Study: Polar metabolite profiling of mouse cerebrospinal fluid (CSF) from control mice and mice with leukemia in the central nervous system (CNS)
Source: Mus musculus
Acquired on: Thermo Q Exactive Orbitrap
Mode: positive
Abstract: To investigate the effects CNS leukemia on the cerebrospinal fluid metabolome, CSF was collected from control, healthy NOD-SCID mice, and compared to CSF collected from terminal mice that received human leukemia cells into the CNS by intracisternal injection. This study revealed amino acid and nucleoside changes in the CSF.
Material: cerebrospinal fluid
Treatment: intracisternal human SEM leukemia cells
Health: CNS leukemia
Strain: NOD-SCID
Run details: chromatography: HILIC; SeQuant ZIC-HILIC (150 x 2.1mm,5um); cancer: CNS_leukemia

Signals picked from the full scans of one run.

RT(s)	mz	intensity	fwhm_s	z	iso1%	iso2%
686	388.144	1.3e6	14	1	17	-
686	365.068	9.4e5	16	-	-	-
686	249.071	4.8e5	19	-	-	-
686	328.066	3.4e5	84	-	-	-
686	332.060	3.4e5	38	-	-	-
686	87.055	2.7e5	37	-	-	-
686	325.076	2.5e5	10	-	-	-
686	414.102	2.4e5	21	-	-	-
686	362.118	2.3e5	11	-	-	-
688	307.065	8.4e5	14	-	-	-
688	205.154	2.7e5	14	-	-	-
688	330.029	1.8e5	14	-	-	-
689	277.102	2.3e6	8	-	-	-
689	173.092	2.1e6	6	-	-	-
689	342.138	1.5e6	10	-	-	-
689	219.097	1.1e6	8	-	-	-
689	263.123	1.1e6	6	-	-	-
689	233.113	8.9e5	10	-	-	-
689	189.087	8.1e5	6	-	-	-
689	230.113	7.1e5	8	-	-	-
689	212.103	5.8e5	8	-	-	-
689	243.097	4.8e5	10	-	-	-
689	274.103	4.1e5	11	-	-	-
689	421.107	3.5e5	56	-	-	-
689	430.096	3.2e5	83	-	-	-
689	157.097	3.2e5	24	-	-	-
689	194.092	3.2e5	24	-	-	-
689	243.049	2.1e5	24	-	-	-
689	148.087	1.9e5	74	-	-	-
689	381.042	1.8e5	6	-	-	-
691	264.071	1.8e6	32	1	11	-
691	242.641	4.4e5	18	-	-	-
691	286.139	2.9e5	109	-	-	-
691	214.118	2.9e5	48	-	-	-
691	344.060	1.9e5	22	-	-	-
691	199.180	1.4e5	30	-	-	-
692	141.138	1.6e6	467	-	-	-
692	229.045	6.8e5	19	-	-	-
692	355.097	3.1e5	45	-	-	-
692	351.045	2.4e5	14	-	-	-
